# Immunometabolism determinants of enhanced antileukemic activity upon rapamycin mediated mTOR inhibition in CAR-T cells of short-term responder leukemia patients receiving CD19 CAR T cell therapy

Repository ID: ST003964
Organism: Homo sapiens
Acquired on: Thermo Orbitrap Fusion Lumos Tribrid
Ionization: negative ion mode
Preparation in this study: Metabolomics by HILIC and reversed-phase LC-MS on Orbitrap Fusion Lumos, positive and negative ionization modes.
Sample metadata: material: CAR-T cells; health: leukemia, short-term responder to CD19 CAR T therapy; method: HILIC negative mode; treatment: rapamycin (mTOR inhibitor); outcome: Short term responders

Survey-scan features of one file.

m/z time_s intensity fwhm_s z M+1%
94.981 625 1.6e5 32 - -
534.138 626 5.5e5 5 - -
238.093 626 2.1e5 5 - -
127.006 626 1.4e5 2 - -
171.028 626 3.1e5 9 - -
157.012 626 2.0e5 10 - -
473.331 626 1.5e5 16 - -
261.059 626 9.2e4 3 - -
362.982 627 3.2e5 8 - -
118.970 627 3.1e5 7 - -
112.923 627 2.6e5 12 - -
223.030 628 5.1e5 7 - -
280.979 628 3.7e5 8 - -
82.003 628 3.0e5 3 - -
144.024 628 2.8e5 6 - -
250.087 628 2.8e5 5 - -
99.006 628 1.5e5 11 - -
468.998 628 4.1e5 3 - -
472.037 628 3.7e5 6 - -
141.247 628 3.0e5 7 - -
444.986 628 2.0e5 7 - -
129.006 628 1.7e5 8 - -
358.994 629 1.5e5 6 - -
364.979 629 1.4e5 5 - -
128.005 629 6.0e5 9 - -
76.256 630 5.4e5 7 - -
96.756 630 4.6e5 7 - -
76.257 630 3.9e5 7 - -
82.003 630 3.9e5 5 - -
797.546 630 3.9e5 4 - -
70.339 630 3.4e5 5 - -
96.758 630 3.3e5 6 - -
139.235 630 3.3e5 7 - -
783.026 630 3.2e5 6 - -
142.833 630 2.9e5 8 - -
79.449 630 2.9e5 5 - -
401.042 630 2.6e5 5 - -
117.257 630 2.5e5 6 - -
117.260 630 1.8e5 7 - -
691.199 630 1.5e5 7 - -
756.041 630 3.9e5 6 - -
319.038 630 3.2e5 6 - -
276.992 630 1.7e5 9 - -
97.027 630 1.7e5 7 - -
137.758 630 1.4e5 5 - -
155.033 632 4.7e5 8 - -
127.997 632 2.4e5 9 - -
114.056 632 2.1e5 6 - -
237.036 632 1.8e5 4 - -
140.787 632 2.9e5 10 - -
87.009 633 4.8e5 2 - -
73.029 633 4.2e5 10 - -
172.958 633 6.2e5 5 - -
161.046 633 1.6e5 3 - -
71.014 633 8.2e4 3 - -
266.082 634 6.1e5 4 - -
534.023 634 5.8e5 4 1 17
616.027 634 4.0e5 4 1 17
271.004 634 3.5e5 3 - -
94.981 634 2.5e5 7 - -
698.029 634 2.4e5 4 - -
191.995 634 6.6e4 3 - -
208.985 635 2.4e5 4 - -
780.033 635 1.4e5 3 - -
438.005 635 7.1e4 3 - -
257.016 635 4.5e4 4 - -
358.995 635 9.1e4 7 - -
114.921 635 6.7e4 3 - -
299.006 635 5.0e4 7 - -
128.035 636 1.9e5 3 - -
320.997 636 6.4e4 7 - -
110.025 636 1.6e5 4 - -
160.908 636 7.8e4 63 - -
313.079 636 5.6e4 7 - -
102.020 636 4.5e4 7 - -
112.923 637 1.6e5 5 - -
129.019 637 1.1e5 8 - -
268.130 637 4.3e4 5 - -
194.989 637 2.9e5 7 - -
201.020 637 1.8e5 7 - -
239.060 637 1.3e5 8 - -
88.004 637 9.5e4 8 - -
165.041 637 9.5e4 7 - -
264.992 637 9.1e4 9 - -
593.022 637 5.5e4 5 - -
403.000 637 5.2e4 7 - -
170.007 638 9.6e4 7 - -
352.213 638 7.2e4 7 - -
334.014 638 5.3e4 5 - -
390.001 638 4.4e4 6 - -
73.029 639 4.9e5 7 - -
233.078 639 4.9e5 5 1 10
143.991 639 4.1e5 7 - -
110.025 639 2.3e5 4 - -
146.046 639 1.9e5 4 - -
191.067 639 1.3e5 7 - -
228.049 639 6.1e4 4 - -
251.089 639 4.8e4 5 - -
71.025 639 4.5e4 4 - -
87.009 639 6.3e5 7 - -
196.994 639 5.3e5 9 - -
124.122 639 4.9e5 6 - -
323.044 639 3.9e5 2 - -
75.009 639 3.0e5 8 - -
173.057 639 2.9e5 5 1 9
94.981 639 2.6e5 3 - -
280.997 639 2.6e5 3 - -
222.030 639 2.3e5 4 - -
303.034 639 1.6e5 4 - -
129.056 639 1.4e5 28 - -
121.030 639 1.4e5 11 - -
120.017 639 9.9e4 8 - -
76.970 639 9.2e4 7 - -
235.122 639 8.0e4 7 - -
180.038 639 6.4e4 6 - -
137.036 639 6.2e4 6 - -
137.028 639 5.2e4 6 - -
154.098 639 4.4e4 4 - -
239.129 639 4.3e4 5 - -
116.035 640 3.0e5 4 - -
553.042 640 2.7e5 3 1 17
156.991 640 1.8e5 22 - -
120.038 640 1.7e5 2 - -
146.966 640 1.4e5 4 - -
98.025 640 1.1e5 7 - -
198.038 640 1.0e5 4 - -
717.048 640 8.1e4 3 - -
267.066 640 6.5e4 8 - -
219.062 640 6.4e4 4 - -
147.947 640 6.4e4 7 - -
114.920 640 5.1e4 8 - -
129.039 640 3.0e5 2 - -
555.052 640 1.8e5 5 1 19
637.055 640 9.7e4 6 - -
302.099 640 7.6e4 5 - -
472.042 640 5.7e4 7 - -
293.017 640 5.1e4 6 - -
320.110 640 4.4e4 5 - -
391.045 641 3.9e5 5 1 11
473.048 641 2.4e5 5 1 18
211.014 641 7.7e4 4 - -
73.029 642 5.5e5 10 - -
143.026 642 3.5e5 5 1 12
76.048 642 1.5e5 2 - -
619.092 642 5.9e4 3 - -
641.075 642 5.5e4 3 - -
648.065 642 4.9e4 3 - -
206.022 642 5.0e5 3 - -
475.058 642 2.7e5 3 1 14
453.076 642 2.6e5 3 - -
264.072 642 1.9e5 3 - -
460.067 642 1.9e5 3 1 12
261.053 642 1.7e5 3 - -
290.004 642 1.6e5 2 - -
409.112 642 1.1e5 3 - -
118.026 642 1.0e5 3 - -
557.061 642 9.5e4 4 - -
416.103 642 8.9e4 3 - -
159.066 642 8.9e4 6 - -
257.019 642 6.1e4 2 - -
597.110 642 5.7e4 3 - -
626.083 642 5.3e4 3 - -
431.094 642 4.9e4 3 - -
218.943 642 4.5e4 2 - -
294.051 643 3.2e5 4 1 11
376.054 643 1.8e5 4 1 12
458.057 643 1.0e5 5 1 27
202.041 643 6.5e4 5 - -
542.070 643 5.9e4 3 - -
639.065 643 5.7e4 4 1 24
279.060 643 5.0e5 3 1 10
266.070 643 9.7e4 3 - -
302.001 643 8.4e4 3 - -
306.083 643 8.3e4 3 - -
540.061 643 6.9e4 5 - -
87.009 644 5.4e5 2 - -
292.042 644 1.7e5 6 1 14
374.045 644 1.4e5 7 1 16
456.048 644 1.0e5 4 1 21
538.051 644 6.4e4 4 - -
129.019 645 9.8e4 2 - -
159.030 645 7.4e4 6 - -
99.009 645 7.3e4 16 - -
196.023 645 6.1e4 4 - -
233.078 645 4.5e4 4 - -
119.035 645 5.5e5 7 - -
141.012 645 4.1e5 5 - -
141.010 645 3.6e5 8 - -
120.017 645 7.4e4 7 - -
197.994 645 5.3e4 6 - -
237.062 645 4.6e4 6 - -
85.004 646 2.4e5 9 - -
280.997 646 1.2e5 6 - -
222.030 646 1.1e5 5 - -
191.067 646 1.1e5 5 - -
321.074 646 1.1e5 4 - -
75.009 646 2.7e5 6 - -
194.989 646 2.2e5 7 - -
323.044 646 1.5e5 5 1 33
72.993 646 1.2e5 5 - -
93.009 646 5.7e4 16 - -
76.970 646 5.5e4 7 - -
114.920 646 5.4e4 4 - -
201.020 646 5.1e4 5 - -
173.057 646 4.9e4 5 - -
278.997 646 4.9e4 5 - -
551.033 647 4.7e5 5 1 17
633.036 647 2.1e5 5 1 21
715.040 647 1.0e5 5 1 21
362.982 647 6.0e4 5 - -
154.996 647 4.4e4 5 - -
196.994 647 6.1e5 7 - -
87.009 647 5.8e5 5 1 2
143.991 647 5.0e5 5 - -
373.011 647 2.3e5 5 1 15
254.961 647 1.4e5 6 - -
129.019 647 1.3e5 3 - -
455.014 647 1.1e5 5 1 17
537.017 647 8.6e4 5 - -
129.976 647 7.2e4 5 - -
174.954 647 5.7e4 7 - -
198.991 647 5.4e4 7 - -
314.928 647 5.2e4 5 - -
619.021 647 5.2e4 5 - -
299.006 647 4.4e4 8 - -
146.966 648 4.1e5 7 - -
116.973 648 1.7e5 7 - -
440.949 648 4.8e4 4 - -
358.946 648 4.5e4 5 - -
141.024 649 4.1e5 8 - -
232.925 649 2.4e5 7 - -
154.947 649 1.4e5 7 - -
256.961 649 1.3e5 7 - -
156.997 649 8.7e4 12 - -
173.957 649 6.7e4 7 - -
348.085 649 5.0e4 4 - -
419.062 649 4.3e5 3 1 9
222.055 649 3.2e5 3 1 8
501.065 649 2.6e5 2 - -
583.068 649 1.4e5 2 - -
267.066 649 8.3e4 8 - -
533.101 650 1.3e5 5 1 22
231.011 650 8.2e4 5 - -
503.074 650 8.1e4 2 - -
615.104 650 7.8e4 5 - -
585.078 650 5.2e4 2 - -
143.026 650 9.6e4 4 - -
309.042 650 7.8e4 4 - -
505.085 650 5.5e4 4 - -
175.057 650 5.2e4 5 - -
339.068 651 5.6e5 4 1 6
206.022 651 5.1e5 4 - -
203.048 651 3.7e5 5 1 9
513.129 651 3.0e5 4 - -
290.004 651 2.8e5 3 - -
535.111 651 2.2e5 4 - -
346.110 651 2.1e5 4 - -
324.128 651 1.6e5 4 - -
294.100 651 1.1e5 3 - -
250.996 651 9.4e4 4 - -
76.048 651 9.2e4 4 - -
287.060 651 9.0e4 4 - -
257.019 651 8.8e4 3 - -
709.171 651 7.8e4 3 - -
118.026 651 7.4e4 4 - -
564.133 651 6.6e4 4 - -
229.048 651 6.3e4 3 - -
371.099 651 5.6e4 4 - -
264.072 651 5.2e4 2 - -
316.082 651 5.0e4 3 - -
543.155 652 5.1e5 4 - -
233.074 652 4.7e5 5 - -
565.137 652 4.3e5 4 - -
172.049 652 3.0e5 5 - -
368.091 652 2.8e5 4 - -
287.046 652 1.5e5 4 - -
105.074 652 1.5e5 4 - -
209.029 652 1.2e5 4 - -
87.064 652 1.1e5 4 - -
739.198 652 9.3e4 4 - -
133.060 652 7.8e4 4 - -
761.180 652 7.3e4 4 - -
731.154 652 7.1e4 3 - -
542.152 652 7.1e4 4 - -
149.064 652 7.0e4 4 - -
179.003 652 5.6e4 3 - -
427.054 652 5.5e4 4 - -
119.035 652 6.1e5 4 - -
141.023 652 2.6e5 5 - -
261.053 652 1.0e5 4 - -
291.079 652 9.3e4 3 - -
385.069 652 7.3e4 4 - -
258.030 652 6.2e4 4 - -
402.033 652 5.2e4 4 - -
236.048 653 3.0e5 5 - -
451.098 653 2.6e5 5 - -
75.009 653 2.4e5 4 - -
194.906 653 9.2e4 7 - -
254.052 653 9.1e4 5 - -
647.141 653 8.4e4 4 - -
201.997 653 7.5e4 4 - -
113.989 653 6.5e4 12 - -
189.027 653 6.4e4 5 - -
241.040 653 5.4e4 5 - -
271.030 653 4.6e4 5 - -
116.929 653 2.0e5 8 - -
96.976 653 1.5e5 12 - -
264.066 653 1.1e5 2 - -
98.972 653 1.1e5 8 - -
125.900 653 5.7e4 20 - -
154.947 653 5.5e4 2 - -
210.931 653 4.6e4 2 - -
411.152 654 6.1e5 3 - -
433.134 654 4.6e5 2 - -
172.958 654 3.2e5 3 - -
381.125 654 3.0e5 3 1 11
72.993 654 2.0e5 4 - -
295.050 654 1.9e5 2 - -
232.925 654 1.6e5 2 - -
515.137 654 1.4e5 2 - -
208.935 654 1.1e5 2 - -
196.994 654 1.0e5 3 - -
141.029 654 6.8e4 8 - -
348.085 654 4.7e4 2 - -
294.179 654 4.5e4 9 - -
411.057 655 5.4e5 2 - -
483.101 655 2.2e5 3 - -
377.100 655 8.0e4 2 - -
402.101 655 8.0e4 2 - -
373.067 655 6.5e4 3 - -
248.973 655 5.4e4 19 - -
131.071 655 5.3e4 5 - -
114.921 655 5.0e4 12 - -
85.004 655 3.1e5 14 - -
321.100 655 6.9e4 8 - -
122.048 656 5.7e5 5 - -
127.076 656 9.1e4 6 - -
385.128 656 5.9e4 2 - -
161.046 656 6.1e5 4 - -
101.024 656 1.7e5 13 - -
286.000 656 1.5e5 8 - -
284.268 656 1.2e5 99 - -
93.972 656 8.3e4 5 - -
513.146 656 8.0e4 6 - -
165.020 656 6.1e4 6 - -
106.981 656 5.8e4 6 - -
147.030 656 5.6e4 5 - -
320.030 657 4.0e5 5 - -
171.066 657 3.0e5 6 - -
239.081 657 2.7e5 5 - -
406.051 657 2.7e5 6 - -
131.035 657 2.3e5 7 - -
235.023 657 1.3e5 8 - -
713.289 657 1.1e5 4 - -
195.045 658 5.3e5 4 - -
79.955 658 2.7e5 5 - -
233.216 658 1.8e5 5 - -
241.063 658 1.8e5 5 - -
136.007 658 1.7e5 4 - -
239.072 658 1.7e5 4 - -
112.923 658 1.5e5 18 - -
240.083 658 1.3e5 5 - -
101.061 658 1.0e5 9 - -
93.973 658 8.8e4 3 - -
232.975 658 8.6e4 7 - -
81.953 658 8.2e4 5 - -
99.045 658 7.2e4 7 - -
466.072 658 2.6e5 5 1 23
735.272 658 2.5e5 6 1 40
99.009 658 1.3e5 8 - -
111.009 658 1.3e5 4 - -
421.088 658 9.8e4 5 - -
305.079 658 8.9e4 10 - -
281.044 658 8.0e4 7 - -
213.072 658 6.9e4 8 - -
135.045 658 4.9e4 12 - -
267.065 659 3.3e5 9 - -
235.076 659 2.2e5 9 - -
236.589 659 1.6e5 6 - -
251.071 659 9.0e4 35 - -
103.004 659 8.3e4 5 - -
207.080 659 6.6e4 5 - -
83.050 659 5.9e4 2 - -
449.175 659 3.9e5 4 - -
287.052 659 1.6e5 4 - -
333.078 659 1.3e5 7 - -
233.155 659 1.1e5 115 - -
245.984 659 9.2e4 11 - -
165.982 659 8.0e4 9 - -
87.045 659 8.0e4 8 - -
152.002 659 5.9e4 11 - -
375.126 660 5.7e5 8 1 13
757.254 660 2.2e5 7 1 37
158.939 660 1.8e5 17 - -
123.902 660 1.5e5 21 - -
236.106 660 7.1e4 10 - -
579.176 660 3.7e5 4 1 24
121.030 660 2.0e5 17 - -
661.179 660 1.5e5 3 - -
335.075 660 1.4e5 3 - -
